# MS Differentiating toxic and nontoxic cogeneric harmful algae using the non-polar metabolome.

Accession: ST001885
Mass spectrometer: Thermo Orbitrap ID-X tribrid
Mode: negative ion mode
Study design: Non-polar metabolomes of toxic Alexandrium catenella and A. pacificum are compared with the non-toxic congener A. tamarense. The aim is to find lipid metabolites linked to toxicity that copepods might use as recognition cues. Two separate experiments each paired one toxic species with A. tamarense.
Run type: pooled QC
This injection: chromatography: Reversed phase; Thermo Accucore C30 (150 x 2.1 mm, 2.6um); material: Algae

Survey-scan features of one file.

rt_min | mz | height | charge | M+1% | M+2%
2.08 | 661.486 | 1.7e5 | - | - | -
2.08 | 809.437 | 1.5e5 | - | - | -
2.08 | 428.302 | 1.2e5 | - | - | -
2.09 | 790.511 | 4.7e5 | 1 | 51 | -
2.09 | 469.285 | 4.5e5 | 1 | 34 | -
2.09 | 375.127 | 4.0e5 | - | - | -
2.09 | 275.202 | 2.9e5 | - | - | -
2.09 | 414.331 | 2.4e5 | - | - | -
2.09 | 773.414 | 2.4e5 | - | - | -
2.09 | 562.359 | 2.3e5 | - | - | -
2.09 | 1269.531 | 2.3e5 | 1 | 68 | -
2.09 | 375.236 | 2.0e5 | - | - | -
2.09 | 401.254 | 1.9e5 | - | - | -
2.09 | 963.497 | 1.7e5 | - | - | -
2.09 | 531.319 | 1.6e5 | - | - | -
2.09 | 401.235 | 1.4e5 | - | - | -
2.09 | 613.341 | 1.4e5 | - | - | -
2.09 | 308.998 | 1.4e5 | - | - | -
2.10 | 699.195 | 8.2e5 | 1 | 42 | 14
2.10 | 611.470 | 7.0e5 | 1 | 50 | -
2.10 | 538.316 | 4.7e5 | - | - | -
2.10 | 670.417 | 3.7e5 | 1 | 51 | -
2.10 | 498.332 | 1.9e5 | - | - | -
2.10 | 405.017 | 1.4e5 | - | - | -
2.10 | 514.384 | 1.3e5 | - | - | -
2.11 | 401.164 | 6.0e5 | - | - | -
2.11 | 499.365 | 4.8e5 | - | - | -
2.11 | 497.328 | 3.5e5 | - | - | -
2.11 | 513.311 | 2.9e5 | - | - | -
2.11 | 542.416 | 2.3e5 | - | - | -
2.11 | 159.979 | 1.9e5 | - | - | -
2.11 | 489.336 | 1.9e5 | - | - | -
2.11 | 497.258 | 1.8e5 | - | - | -
2.11 | 505.285 | 1.6e5 | - | - | -
2.11 | 367.231 | 1.6e5 | - | - | -
2.12 | 159.975 | 5.3e5 | - | - | -
2.12 | 489.278 | 3.9e5 | 1 | 30 | -
2.12 | 391.252 | 3.3e5 | - | - | -
2.12 | 875.560 | 3.2e5 | 1 | 58 | -
2.12 | 987.515 | 2.6e5 | - | - | -
2.12 | 156.981 | 2.3e5 | - | - | -
2.12 | 160.974 | 1.8e5 | - | - | -
2.12 | 570.409 | 1.7e5 | - | - | -
2.12 | 697.453 | 1.5e5 | - | - | -
2.12 | 841.438 | 1.4e5 | - | - | -
2.13 | 465.359 | 6.3e5 | 1 | 35 | -
2.13 | 662.346 | 5.4e5 | 1 | 52 | -
2.13 | 859.451 | 5.1e5 | 1 | 43 | -
2.13 | 791.426 | 5.1e5 | 1 | 42 | -
2.13 | 475.268 | 4.7e5 | - | - | -
2.13 | 440.347 | 4.1e5 | - | - | -
2.13 | 381.247 | 3.5e5 | 1 | 42 | -
2.13 | 761.425 | 3.3e5 | - | - | -
2.13 | 541.376 | 2.9e5 | - | - | -
2.13 | 613.432 | 2.7e5 | - | - | -
2.13 | 637.432 | 2.7e5 | - | - | -
2.13 | 455.317 | 2.4e5 | - | - | -
2.13 | 681.458 | 2.3e5 | - | - | -
2.13 | 709.490 | 2.3e5 | 1 | 68 | -
2.13 | 559.376 | 2.2e5 | - | - | -
2.13 | 585.400 | 2.2e5 | - | - | -
2.13 | 285.207 | 1.8e5 | - | - | -
2.13 | 607.421 | 1.6e5 | - | - | -
2.13 | 489.261 | 1.5e5 | - | - | -
2.13 | 685.453 | 1.5e5 | - | - | -
2.13 | 735.409 | 1.4e5 | - | - | -
2.13 | 563.395 | 1.4e5 | - | - | -
2.13 | 570.445 | 1.4e5 | - | - | -
2.13 | 775.431 | 1.4e5 | - | - | -
2.14 | 525.381 | 7.7e5 | 1 | 33 | -
2.14 | 497.386 | 7.6e5 | - | - | -
2.14 | 495.370 | 7.6e5 | 1 | 29 | -
2.14 | 854.543 | 6.9e5 | 1 | 69 | -
2.14 | 583.421 | 5.3e5 | - | - | -
2.14 | 595.421 | 5.1e5 | 1 | 42 | -
2.14 | 471.370 | 5.1e5 | - | - | -
2.14 | 581.405 | 5.0e5 | 1 | 41 | -
2.14 | 719.257 | 4.5e5 | 1 | 36 | -
2.14 | 639.448 | 4.4e5 | 1 | 34 | -
2.14 | 439.286 | 4.0e5 | 1 | 38 | -
2.14 | 565.410 | 4.0e5 | 1 | 42 | -
2.14 | 551.397 | 3.7e5 | 1 | 47 | -
2.14 | 567.390 | 3.5e5 | - | - | -
2.14 | 401.270 | 3.4e5 | - | - | -
2.14 | 485.349 | 3.2e5 | - | - | -
2.14 | 537.381 | 3.2e5 | - | - | -
2.14 | 523.365 | 3.2e5 | - | - | -
2.14 | 710.505 | 3.1e5 | - | - | -
2.14 | 719.140 | 2.8e5 | - | - | -
2.14 | 667.443 | 2.6e5 | 1 | 34 | -
2.14 | 651.448 | 2.6e5 | - | - | -
2.14 | 697.490 | 2.6e5 | - | - | -
2.14 | 623.416 | 2.4e5 | - | - | -
2.14 | 521.386 | 2.3e5 | - | - | -
2.14 | 173.436 | 2.1e5 | - | - | -
2.14 | 641.427 | 2.1e5 | - | - | -
2.14 | 599.452 | 2.1e5 | - | - | -
2.14 | 639.411 | 2.0e5 | - | - | -
2.14 | 711.469 | 2.0e5 | - | - | -
2.14 | 621.437 | 1.7e5 | - | - | -
2.14 | 593.405 | 1.6e5 | - | - | -
2.14 | 428.310 | 1.4e5 | - | - | -
2.14 | 200.859 | 1.3e5 | - | - | -
2.14 | 543.428 | 1.3e5 | - | - | -
2.14 | 709.453 | 1.2e5 | - | - | -
2.15 | 879.479 | 6.9e5 | 1 | 54 | -
2.15 | 523.305 | 6.0e5 | - | - | -
2.15 | 553.412 | 5.9e5 | - | - | -
2.15 | 541.412 | 5.7e5 | - | - | -
2.15 | 485.386 | 5.4e5 | 1 | 37 | -
2.15 | 569.405 | 5.4e5 | - | - | -
2.15 | 423.291 | 5.3e5 | 1 | 37 | -
2.15 | 555.390 | 5.1e5 | 1 | 29 | -
2.15 | 421.332 | 4.2e5 | - | - | -
2.15 | 501.267 | 4.2e5 | - | - | -
2.15 | 413.364 | 4.0e5 | - | - | -
2.15 | 611.416 | 4.0e5 | 1 | 32 | -
2.15 | 653.463 | 3.9e5 | - | - | -
2.15 | 609.437 | 3.7e5 | 1 | 39 | -
2.15 | 625.432 | 3.5e5 | 1 | 45 | -
2.15 | 669.184 | 3.4e5 | - | - | -
2.15 | 1305.711 | 3.2e5 | 1 | 83 | -
2.15 | 753.409 | 3.2e5 | - | - | -
2.15 | 421.275 | 3.0e5 | - | - | -
2.15 | 966.541 | 2.7e5 | 1 | 63 | -
2.15 | 513.381 | 2.7e5 | - | - | -
2.15 | 399.348 | 2.4e5 | - | - | -
2.15 | 725.485 | 2.2e5 | - | - | -
2.15 | 335.226 | 2.2e5 | - | - | -
2.15 | 987.497 | 2.2e5 | - | - | -
2.15 | 639.388 | 2.1e5 | - | - | -
2.15 | 868.459 | 2.0e5 | - | - | -
2.15 | 585.437 | 2.0e5 | - | - | -
2.15 | 341.212 | 2.0e5 | - | - | -
2.15 | 683.474 | 1.9e5 | - | - | -
2.15 | 557.405 | 1.9e5 | - | - | -
2.15 | 854.491 | 1.8e5 | - | - | -
2.15 | 627.484 | 1.7e5 | - | - | -
2.15 | 852.478 | 1.6e5 | - | - | -
2.15 | 543.392 | 1.6e5 | - | - | -
2.15 | 684.477 | 1.6e5 | - | - | -
2.15 | 491.375 | 1.5e5 | - | - | -
2.15 | 727.500 | 1.5e5 | - | - | -
2.15 | 511.438 | 1.4e5 | - | - | -
2.15 | 571.421 | 1.4e5 | - | - | -
2.15 | 959.502 | 1.4e5 | - | - | -
2.15 | 465.323 | 1.3e5 | - | - | -
2.15 | 596.461 | 1.3e5 | - | - | -
2.15 | 769.511 | 1.3e5 | - | - | -
2.15 | 693.458 | 1.2e5 | - | - | -
2.16 | 539.396 | 8.3e5 | 1 | 33 | -
2.16 | 720.352 | 5.8e5 | 1 | 48 | -
2.16 | 353.306 | 5.1e5 | - | - | -
2.16 | 590.346 | 5.0e5 | - | - | -
2.16 | 527.397 | 5.0e5 | 1 | 30 | -
2.16 | 788.496 | 4.0e5 | 1 | 37 | -
2.16 | 558.192 | 3.4e5 | - | - | -
2.16 | 748.369 | 3.2e5 | - | - | -
2.16 | 395.263 | 3.0e5 | - | - | -
2.16 | 377.237 | 2.7e5 | - | - | -
2.16 | 695.474 | 2.4e5 | - | - | -
2.16 | 669.458 | 2.3e5 | - | - | -
2.16 | 739.500 | 1.7e5 | - | - | -
2.16 | 705.404 | 1.4e5 | - | - | -
2.16 | 862.532 | 1.4e5 | - | - | -
2.16 | 751.500 | 1.4e5 | - | - | -
2.16 | 906.559 | 1.4e5 | - | - | -
2.17 | 562.111 | 6.3e5 | - | - | -
2.17 | 172.830 | 5.9e5 | - | - | -
2.17 | 168.836 | 5.9e5 | - | - | -
2.17 | 197.808 | 5.6e5 | - | - | -
2.17 | 564.108 | 4.7e5 | - | - | -
2.17 | 174.829 | 3.8e5 | - | - | -
2.17 | 172.832 | 2.9e5 | - | - | -
2.17 | 846.474 | 2.9e5 | - | - | -
2.17 | 723.417 | 2.1e5 | - | - | -
2.17 | 903.440 | 2.0e5 | - | - | -
2.17 | 527.300 | 1.8e5 | - | - | -
2.17 | 174.828 | 1.7e5 | - | - | -
2.17 | 723.469 | 1.6e5 | - | - | -
2.17 | 969.504 | 1.6e5 | - | - | -
2.17 | 548.382 | 1.4e5 | - | - | -
2.17 | 271.228 | 6.0e5 | 1 | 28 | -
2.17 | 355.321 | 3.5e5 | - | - | -
2.17 | 877.462 | 2.8e5 | - | - | -
2.17 | 382.304 | 2.7e5 | - | - | -
2.17 | 564.344 | 2.3e5 | - | - | -
2.17 | 795.274 | 1.8e5 | - | - | -
2.17 | 399.254 | 1.8e5 | - | - | -
2.17 | 480.378 | 1.7e5 | - | - | -
2.17 | 505.354 | 1.7e5 | - | - | -
2.17 | 325.275 | 1.2e5 | - | - | -
2.19 | 961.517 | 7.6e5 | 1 | 64 | -
2.19 | 755.425 | 4.8e5 | 1 | 29 | -
2.19 | 367.264 | 4.1e5 | - | - | -
2.19 | 725.377 | 4.1e5 | 2 | 78 | -
2.19 | 503.315 | 3.3e5 | 1 | 35 | 28
2.19 | 866.510 | 2.4e5 | 1 | 67 | -
2.19 | 655.421 | 2.3e5 | - | - | -
2.19 | 997.494 | 2.1e5 | - | - | -
2.19 | 674.412 | 1.5e5 | - | - | -
2.19 | 1665.958 | 1.5e5 | - | - | -
2.20 | 499.401 | 3.6e5 | 1 | 28 | -
2.20 | 439.274 | 3.1e5 | - | - | -
2.20 | 701.427 | 3.1e5 | - | - | -
2.20 | 627.447 | 2.2e5 | - | - | -
2.20 | 487.320 | 1.9e5 | - | - | -
2.20 | 847.452 | 1.9e5 | - | - | -
2.20 | 881.494 | 1.7e5 | - | - | -
2.20 | 413.339 | 1.7e5 | - | - | -
2.20 | 459.312 | 1.6e5 | - | - | -
2.20 | 521.361 | 1.5e5 | - | - | -
2.20 | 935.483 | 1.5e5 | - | - | -
2.20 | 401.143 | 1.4e5 | - | - | -
2.20 | 426.367 | 1.4e5 | - | - | -
2.20 | 241.011 | 1.3e5 | - | - | -
2.21 | 301.217 | 4.4e5 | - | - | -
2.21 | 767.426 | 2.5e5 | - | - | -
2.21 | 562.323 | 1.9e5 | - | - | -
2.21 | 1726.067 | 1.9e5 | 1 | 90 | 72
2.21 | 427.380 | 1.6e5 | - | - | -
2.21 | 864.548 | 1.5e5 | - | - | -
2.21 | 943.506 | 1.3e5 | - | - | -
2.22 | 563.343 | 4.2e5 | - | - | -
2.22 | 719.140 | 2.4e5 | - | - | -
2.22 | 855.479 | 2.4e5 | - | - | -
2.22 | 483.300 | 2.3e5 | - | - | -
2.22 | 641.463 | 2.2e5 | - | - | -
2.22 | 703.338 | 2.0e5 | - | - | -
2.22 | 667.404 | 1.9e5 | - | - | -
2.22 | 661.417 | 1.8e5 | - | - | -
2.22 | 893.494 | 1.6e5 | - | - | -
2.23 | 489.278 | 5.7e5 | 1 | 39 | -
2.23 | 708.888 | 3.2e5 | - | - | -
2.23 | 907.510 | 3.2e5 | - | - | -
2.23 | 404.302 | 3.2e5 | - | - | -
2.23 | 881.449 | 3.1e5 | 1 | 57 | -
2.23 | 748.431 | 2.9e5 | - | - | -
2.23 | 1710.111 | 2.5e5 | 1 | 71 | -
2.23 | 727.226 | 2.3e5 | - | - | -
2.23 | 383.259 | 2.1e5 | - | - | -
2.23 | 848.553 | 1.9e5 | - | - | -
2.23 | 1075.511 | 1.7e5 | - | - | -
2.23 | 1415.785 | 1.7e5 | - | - | -
2.23 | 747.289 | 1.4e5 | - | - | -
2.24 | 711.231 | 6.4e5 | 1 | 60 | -
2.24 | 365.236 | 5.5e5 | - | - | -
2.24 | 818.543 | 5.2e5 | - | - | -
2.24 | 493.358 | 4.3e5 | - | - | -
2.24 | 658.372 | 4.1e5 | - | - | -
2.24 | 552.332 | 3.0e5 | - | - | -
2.24 | 699.195 | 2.7e5 | - | - | -
2.24 | 655.478 | 2.6e5 | - | - | -
2.24 | 926.600 | 2.6e5 | - | - | -
2.24 | 853.478 | 2.4e5 | - | - | -
2.24 | 1756.116 | 2.1e5 | 1 | 120 | -
2.24 | 567.299 | 2.0e5 | - | - | -
2.24 | 653.372 | 1.4e5 | - | - | -
2.24 | 765.516 | 1.3e5 | - | - | -
2.24 | 964.580 | 1.2e5 | - | - | -
2.25 | 277.218 | 3.4e5 | - | - | -
2.25 | 503.352 | 2.1e5 | - | - | -
2.25 | 625.341 | 1.6e5 | - | - | -
2.25 | 668.482 | 1.3e5 | - | - | -
2.26 | 882.574 | 7.7e5 | 1 | 52 | 21
2.26 | 797.449 | 3.8e5 | 1 | 46 | -
2.26 | 833.425 | 3.6e5 | 1 | 40 | -
2.26 | 1026.493 | 1.9e5 | - | - | -
2.26 | 957.432 | 1.7e5 | - | - | -
2.26 | 781.436 | 1.6e5 | - | - | -
2.26 | 807.563 | 1.3e5 | - | - | -
2.26 | 912.445 | 1.3e5 | - | - | -
2.27 | 720.490 | 6.5e5 | 1 | 43 | -
2.27 | 544.296 | 5.4e5 | - | - | -
2.27 | 1033.538 | 4.6e5 | 1 | 63 | -
2.27 | 420.289 | 3.9e5 | - | - | -
2.27 | 829.466 | 3.3e5 | - | - | -
2.27 | 782.470 | 2.6e5 | 1 | 54 | -
2.27 | 723.417 | 2.5e5 | - | - | -
2.27 | 641.406 | 2.0e5 | - | - | -
2.27 | 482.349 | 2.0e5 | - | - | -
2.27 | 685.398 | 1.6e5 | - | - | -
2.27 | 405.017 | 1.3e5 | - | - | -
2.27 | 447.308 | 1.3e5 | - | - | -
2.27 | 627.356 | 1.3e5 | - | - | -
2.27 | 897.445 | 1.2e5 | - | - | -
2.27 | 926.531 | 1.2e5 | - | - | -
2.28 | 758.422 | 7.6e5 | 2 | 82 | -
2.28 | 425.364 | 4.0e5 | - | - | -
2.28 | 384.312 | 3.2e5 | - | - | -
2.28 | 629.322 | 3.2e5 | - | - | -
2.28 | 763.440 | 2.5e5 | - | - | -
2.28 | 1025.525 | 1.4e5 | - | - | -
2.28 | 367.322 | 1.3e5 | - | - | -
2.29 | 667.409 | 4.9e5 | 2 | 86 | -
2.29 | 1335.827 | 2.5e5 | 1 | 92 | -
2.29 | 913.457 | 2.1e5 | - | - | -
2.29 | 478.391 | 2.0e5 | - | - | -
2.29 | 605.442 | 1.4e5 | - | - | -
2.29 | 1025.489 | 2.6e5 | - | - | -
2.29 | 593.346 | 1.9e5 | - | - | -
2.29 | 839.564 | 1.8e5 | - | - | -
2.29 | 711.415 | 1.5e5 | - | - | -
2.29 | 738.524 | 1.4e5 | - | - | -
2.30 | 447.297 | 4.9e5 | 1 | 26 | -
2.30 | 343.285 | 3.7e5 | - | - | -
2.30 | 816.527 | 3.7e5 | 1 | 51 | -
2.30 | 835.441 | 3.1e5 | 1 | 52 | -
2.30 | 409.263 | 2.7e5 | - | - | -
2.30 | 471.333 | 2.7e5 | - | - | -
2.30 | 549.417 | 2.6e5 | - | - | -
2.30 | 799.464 | 2.5e5 | 1 | 66 | -
2.30 | 729.491 | 2.3e5 | - | - | -
2.30 | 761.461 | 2.2e5 | - | - | -
2.30 | 897.534 | 1.4e5 | - | - | -
2.31 | 449.364 | 4.7e5 | - | - | -
2.31 | 643.421 | 4.2e5 | 1 | 49 | -
2.31 | 449.312 | 3.0e5 | - | - | -
2.31 | 437.258 | 2.7e5 | - | - | -
2.31 | 751.443 | 2.2e5 | - | - | -
2.31 | 624.456 | 2.2e5 | - | - | -
2.31 | 535.402 | 2.2e5 | - | - | -
2.31 | 977.645 | 2.1e5 | - | - | -
2.31 | 428.159 | 2.0e5 | - | - | -
2.31 | 502.376 | 2.0e5 | - | - | -
2.31 | 1365.976 | 1.9e5 | - | - | -
2.31 | 893.583 | 1.9e5 | - | - | -
2.31 | 524.360 | 1.7e5 | - | - | -
2.31 | 666.503 | 1.6e5 | - | - | -
2.31 | 556.429 | 1.4e5 | - | - | -
2.31 | 727.500 | 1.2e5 | - | - | -
2.32 | 1437.896 | 8.3e5 | 1 | 92 | 33
2.32 | 365.248 | 6.9e5 | - | - | -
2.32 | 989.548 | 5.5e5 | 1 | 77 | 26
2.32 | 231.932 | 5.3e5 | - | - | -
2.32 | 808.455 | 4.5e5 | - | - | -
2.32 | 655.338 | 4.3e5 | 1 | 47 | -
2.32 | 1454.922 | 4.3e5 | 1 | 76 | -
2.32 | 453.290 | 2.7e5 | - | - | -
2.32 | 1214.223 | 2.7e5 | - | - | -
2.32 | 1565.963 | 2.1e5 | - | - | -
2.32 | 717.425 | 1.8e5 | - | - | -
2.32 | 769.454 | 1.7e5 | - | - | -
2.32 | 1103.541 | 1.4e5 | - | - | -
2.33 | 591.357 | 5.8e5 | - | - | -
2.33 | 877.499 | 4.3e5 | 1 | 57 | -
2.33 | 866.482 | 3.3e5 | 1 | 40 | -
2.33 | 887.483 | 2.5e5 | - | - | -
2.33 | 512.360 | 1.7e5 | - | - | -
2.33 | 779.438 | 1.7e5 | - | - | -
2.33 | 656.333 | 1.6e5 | - | - | -
2.33 | 949.588 | 1.6e5 | - | - | -
2.33 | 630.384 | 1.4e5 | - | - | -
2.34 | 170.833 | 4.6e5 | - | - | -
2.34 | 411.359 | 3.1e5 | - | - | -
2.34 | 172.830 | 3.1e5 | - | - | -
2.34 | 168.836 | 3.0e5 | - | - | -
2.34 | 352.285 | 2.9e5 | - | - | -
2.34 | 753.459 | 2.2e5 | - | - | -
2.34 | 619.361 | 2.1e5 | - | - | -
2.34 | 655.388 | 1.6e5 | - | - | -
2.35 | 715.404 | 6.2e5 | 2 | 68 | -
2.35 | 890.564 | 4.6e5 | - | - | -
2.35 | 954.632 | 4.2e5 | 1 | 62 | -
2.35 | 757.436 | 3.0e5 | - | - | -
2.35 | 299.099 | 2.2e5 | - | - | -
2.35 | 669.377 | 2.0e5 | - | - | -
2.35 | 755.531 | 1.8e5 | - | - | -
2.35 | 1665.958 | 1.6e5 | - | - | -
2.35 | 849.556 | 1.5e5 | - | - | -
2.36 | 1038.569 | 6.2e5 | 1 | 26 | -
2.36 | 1002.617 | 2.6e5 | - | - | -
2.36 | 415.307 | 1.6e5 | - | - | -
2.37 | 940.580 | 3.6e5 | - | - | -
2.38 | 894.541 | 8.1e5 | 1 | 50 | -
2.38 | 377.268 | 6.7e5 | - | - | -
2.38 | 584.461 | 3.4e5 | - | - | -
2.38 | 891.567 | 2.4e5 | - | - | -
2.38 | 753.516 | 2.4e5 | - | - | -
2.38 | 861.420 | 2.4e5 | - | - | -
2.38 | 765.552 | 2.2e5 | - | - | -
2.38 | 899.461 | 1.6e5 | - | - | -
2.39 | 349.241 | 7.6e5 | - | - | -
2.39 | 421.275 | 4.4e5 | - | - | -
2.39 | 497.349 | 3.6e5 | - | - | -
2.39 | 725.521 | 2.9e5 | - | - | -
2.39 | 779.462 | 2.9e5 | - | - | -
2.39 | 441.395 | 2.8e5 | - | - | -
2.39 | 909.526 | 2.8e5 | - | - | -
2.39 | 653.427 | 2.7e5 | - | - | -
2.39 | 779.568 | 2.6e5 | - | - | -
2.39 | 665.463 | 2.2e5 | - | - | -
2.40 | 639.484 | 8.3e5 | 1 | 45 | -
2.40 | 455.302 | 8.2e5 | - | - | -
2.40 | 595.458 | 8.1e5 | 1 | 40 | -
2.40 | 876.584 | 7.2e5 | 1 | 46 | -
2.40 | 651.484 | 6.7e5 | 1 | 27 | -
2.40 | 463.380 | 6.1e5 | - | - | -
2.40 | 623.452 | 5.4e5 | - | - | -
2.40 | 826.446 | 5.2e5 | - | - | -
